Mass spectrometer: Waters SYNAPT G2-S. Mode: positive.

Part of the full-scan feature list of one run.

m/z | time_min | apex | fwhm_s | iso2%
536.161 | 7.51 | 7.5e2 | 49 | -
238.092 | 7.59 | 4.4e3 | 13 | -
171.077 | 7.59 | 3.4e3 | 20 | -
188.005 | 7.59 | 2.7e3 | 25 | -
220.083 | 7.59 | 2.2e3 | 13 | -
206.040 | 7.59 | 1.5e3 | 21 | -
181.097 | 7.59 | 1.5e3 | 24 | -
248.025 | 7.59 | 1.4e3 | 17 | -
354.181 | 7.59 | 1.1e3 | 21 | -
347.325 | 7.59 | 8.9e2 | 36 | -
214.039 | 7.59 | 7.7e2 | 32 | -
717.366 | 7.59 | 5.1e2 | 49 | -
806.577 | 7.59 | 4.4e2 | 17 | -
725.440 | 7.59 | 3.4e2 | 21 | -
133.032 | 7.65 | 5.4e3 | 25 | -
706.875 | 7.65 | 2.1e3 | 13 | -
150.022 | 7.65 | 1.9e3 | 12 | -
505.309 | 7.65 | 1.1e3 | 61 | -
687.192 | 7.65 | 8.5e2 | 32 | -
169.096 | 7.65 | 7.2e2 | 29 | -
149.023 | 7.65 | 6.6e2 | 20 | -
266.196 | 7.65 | 6.6e2 | 28 | -
104.053 | 7.65 | 6.6e2 | 25 | -
176.875 | 7.78 | 1.3e3 | 21 | -
303.233 | 7.78 | 1.3e3 | 24 | -
461.081 | 7.78 | 7.2e2 | 20 | -
433.247 | 7.86 | 4.7e3 | 15 | -
354.185 | 7.86 | 1.7e3 | 17 | -
243.094 | 7.86 | 1.2e3 | 15 | -
687.199 | 7.86 | 8.6e2 | 58 | -
436.130 | 7.86 | 8.1e2 | 25 | -
564.358 | 7.86 | 6.7e2 | 57 | -
432.278 | 7.86 | 4.5e2 | 24 | -
518.318 | 7.86 | 4.3e2 | 20 | -
704.510 | 7.86 | 4.2e2 | 29 | -
271.071 | 7.86 | 3.2e2 | 17 | -
208.169 | 7.92 | 3.7e3 | 29 | -
365.156 | 7.92 | 1.6e3 | 49 | -
256.964 | 7.92 | 1.3e3 | 54 | -
222.169 | 7.92 | 9.1e2 | 32 | -
528.409 | 7.92 | 8.4e2 | 45 | -
835.247 | 7.92 | 8.3e2 | 32 | -
327.200 | 7.92 | 8.0e2 | 53 | -
836.227 | 7.92 | 7.3e2 | 24 | -
616.460 | 7.92 | 6.5e2 | 32 | -
140.002 | 7.92 | 6.3e2 | 40 | -
681.413 | 7.92 | 6.1e2 | 49 | -
310.133 | 7.92 | 5.2e2 | 29 | -
634.313 | 7.98 | 6.2e3 | 17 | -
185.960 | 7.98 | 5.6e3 | 16 | -
348.929 | 7.98 | 4.0e3 | 16 | -
364.903 | 7.98 | 3.7e3 | 20 | -
332.956 | 7.98 | 3.1e3 | 20 | -
489.908 | 7.98 | 2.9e3 | 17 | -
203.931 | 7.98 | 1.7e3 | 20 | -
572.435 | 7.98 | 8.1e2 | 25 | -
484.382 | 7.98 | 7.7e2 | 54 | -
133.086 | 7.98 | 6.9e2 | 41 | -
761.231 | 7.98 | 6.1e2 | 20 | -
100.076 | 8.06 | 4.6e3 | 20 | -
440.101 | 8.06 | 1.6e3 | 29 | -
444.161 | 8.06 | 1.3e3 | 12 | -
477.055 | 8.06 | 1.3e3 | 20 | -
688.011 | 8.06 | 1.3e3 | 29 | -
354.239 | 8.06 | 1.3e3 | 12 | -
796.066 | 8.06 | 1.1e3 | 29 | -
637.389 | 8.06 | 8.5e2 | 74 | -
388.391 | 8.06 | 6.0e2 | 45 | -
373.279 | 8.06 | 4.5e2 | 20 | -
148.004 | 8.12 | 6.7e3 | 46 | -
626.078 | 8.12 | 6.4e3 | 12 | -
770.067 | 8.12 | 3.8e3 | 12 | -
645.054 | 8.12 | 3.2e3 | 12 | -
707.561 | 8.12 | 2.9e3 | 12 | -
332.516 | 8.12 | 2.6e3 | 12 | -
726.536 | 8.12 | 2.1e3 | 12 | -
406.014 | 8.12 | 1.3e3 | 17 | -
417.987 | 8.12 | 1.2e3 | 25 | -
664.532 | 8.12 | 9.1e2 | 29 | -
108.995 | 8.12 | 8.2e2 | 29 | -
120.082 | 8.12 | 6.1e2 | 25 | -
290.981 | 8.20 | 4.5e3 | 38 | -
125.071 | 8.20 | 3.3e3 | 17 | -
665.029 | 8.20 | 2.7e3 | 38 | -
189.018 | 8.20 | 2.1e3 | 41 | -
376.101 | 8.20 | 1.3e3 | 25 | -
306.307 | 8.20 | 6.8e2 | 29 | -
757.104 | 8.20 | 6.6e2 | 24 | -
826.994 | 8.26 | 6.3e3 | 29 | 38
310.965 | 8.26 | 5.0e3 | 21 | -
848.978 | 8.26 | 4.5e3 | 17 | -
833.007 | 8.26 | 4.0e3 | 21 | -
203.052 | 8.26 | 3.8e3 | 24 | -
469.045 | 8.26 | 2.9e3 | 41 | -
797.053 | 8.26 | 2.8e3 | 41 | -
169.986 | 8.26 | 2.6e3 | 36 | -
457.959 | 8.26 | 2.1e3 | 21 | -
247.050 | 8.26 | 1.4e3 | 21 | -
796.048 | 8.26 | 1.3e3 | 21 | -
165.964 | 8.26 | 9.9e2 | 33 | -
541.259 | 8.26 | 9.9e2 | 41 | -
792.030 | 8.26 | 9.7e2 | 21 | -
294.986 | 8.26 | 8.6e2 | 25 | -
328.054 | 8.26 | 7.8e2 | 17 | -
795.055 | 8.34 | 7.1e3 | 34 | -
118.065 | 8.34 | 7.0e3 | 16 | -
435.979 | 8.34 | 6.5e3 | 29 | 21
686.009 | 8.34 | 6.1e3 | 33 | 31
451.952 | 8.34 | 5.0e3 | 21 | -
701.979 | 8.34 | 4.3e3 | 24 | -
281.049 | 8.34 | 4.2e3 | 16 | -
473.934 | 8.34 | 4.0e3 | 29 | -
200.175 | 8.34 | 3.9e3 | 29 | -
560.991 | 8.34 | 3.3e3 | 16 | -
326.940 | 8.34 | 3.0e3 | 16 | -
160.097 | 8.34 | 2.9e3 | 21 | -
216.054 | 8.34 | 2.9e3 | 25 | -
233.063 | 8.34 | 2.2e3 | 33 | -
598.947 | 8.34 | 2.1e3 | 17 | -
124.025 | 8.34 | 1.8e3 | 44 | -
129.103 | 8.34 | 1.7e3 | 29 | -
417.996 | 8.34 | 1.5e3 | 25 | -
707.992 | 8.34 | 1.4e3 | 25 | -
475.931 | 8.34 | 1.2e3 | 29 | -
170.165 | 8.34 | 1.2e3 | 41 | -
313.295 | 8.34 | 1.1e3 | 33 | -
453.950 | 8.34 | 1.1e3 | 25 | -
817.040 | 8.34 | 1.1e3 | 25 | -
582.967 | 8.34 | 1.0e3 | 25 | -
827.991 | 8.34 | 1.0e3 | 21 | -
420.012 | 8.34 | 9.9e2 | 29 | -
808.021 | 8.34 | 7.9e2 | 24 | -
164.129 | 8.34 | 7.7e2 | 29 | -
649.049 | 8.34 | 7.3e2 | 24 | -
187.957 | 8.34 | 7.2e2 | 29 | -
683.010 | 8.34 | 7.2e2 | 20 | -
312.959 | 8.34 | 7.0e2 | 29 | -
612.183 | 8.34 | 7.0e2 | 49 | -
827.000 | 8.40 | 5.7e3 | 43 | 42
205.068 | 8.40 | 4.6e3 | 21 | -
292.201 | 8.40 | 3.4e3 | 43 | -
399.021 | 8.40 | 3.2e3 | 25 | -
134.118 | 8.40 | 2.8e3 | 34 | -
289.986 | 8.40 | 2.8e3 | 38 | -
346.046 | 8.40 | 2.3e3 | 17 | -
255.145 | 8.40 | 1.9e3 | 17 | -
576.968 | 8.40 | 1.9e3 | 24 | -
419.999 | 8.40 | 1.2e3 | 29 | -
670.034 | 8.40 | 1.1e3 | 29 | -
800.039 | 8.40 | 1.1e3 | 24 | -
171.149 | 8.40 | 1.0e3 | 37 | -
675.025 | 8.40 | 8.0e2 | 21 | -
648.054 | 8.46 | 5.1e3 | 21 | -
395.022 | 8.46 | 4.7e3 | 16 | -
400.018 | 8.46 | 4.6e3 | 34 | -
301.150 | 8.46 | 3.9e3 | 16 | -
188.128 | 8.46 | 2.6e3 | 16 | -
112.112 | 8.46 | 1.8e3 | 24 | -
129.138 | 8.46 | 1.8e3 | 24 | -
789.546 | 8.46 | 1.6e3 | 33 | -
387.034 | 8.46 | 1.4e3 | 17 | -
275.174 | 8.46 | 1.4e3 | 33 | -
270.009 | 8.55 | 5.9e3 | 21 | -
707.560 | 8.55 | 5.7e3 | 17 | -
833.573 | 8.55 | 5.4e3 | 16 | -
832.580 | 8.55 | 5.1e3 | 12 | -
645.053 | 8.55 | 4.2e3 | 12 | -
357.109 | 8.55 | 3.9e3 | 17 | -
824.591 | 8.55 | 3.3e3 | 12 | -
350.084 | 8.55 | 3.3e3 | 12 | -
770.568 | 8.55 | 2.6e3 | 12 | -
781.059 | 8.55 | 2.5e3 | 17 | -
782.060 | 8.55 | 2.4e3 | 17 | -
582.544 | 8.55 | 2.3e3 | 21 | -
726.542 | 8.55 | 2.3e3 | 21 | -
269.124 | 8.61 | 6.0e3 | 12 | -
524.368 | 8.61 | 4.8e3 | 37 | -
515.353 | 8.61 | 4.7e3 | 17 | -
230.138 | 8.61 | 4.5e3 | 22 | -
278.149 | 8.61 | 4.4e3 | 17 | -
215.102 | 8.61 | 4.4e3 | 38 | -
648.060 | 8.61 | 4.3e3 | 29 | -
454.266 | 8.61 | 4.0e3 | 14 | -
165.066 | 8.61 | 3.8e3 | 30 | -
167.082 | 8.61 | 3.5e3 | 30 | -
123.055 | 8.61 | 3.1e3 | 17 | -
188.092 | 8.61 | 2.5e3 | 21 | -
806.564 | 8.61 | 1.7e3 | 42 | -
302.218 | 8.69 | 7.3e3 | 17 | -
483.220 | 8.69 | 5.5e3 | 17 | -
520.336 | 8.69 | 4.4e3 | 38 | -
344.031 | 8.69 | 4.4e3 | 22 | -
568.335 | 8.69 | 3.9e3 | 25 | -
130.050 | 8.69 | 3.8e3 | 25 | -
522.352 | 8.69 | 3.5e3 | 33 | -
544.337 | 8.69 | 3.2e3 | 35 | -
233.113 | 8.69 | 2.6e3 | 21 | -
206.102 | 8.69 | 2.3e3 | 21 | -
155.081 | 8.69 | 2.3e3 | 30 | -
497.233 | 8.69 | 2.1e3 | 54 | -
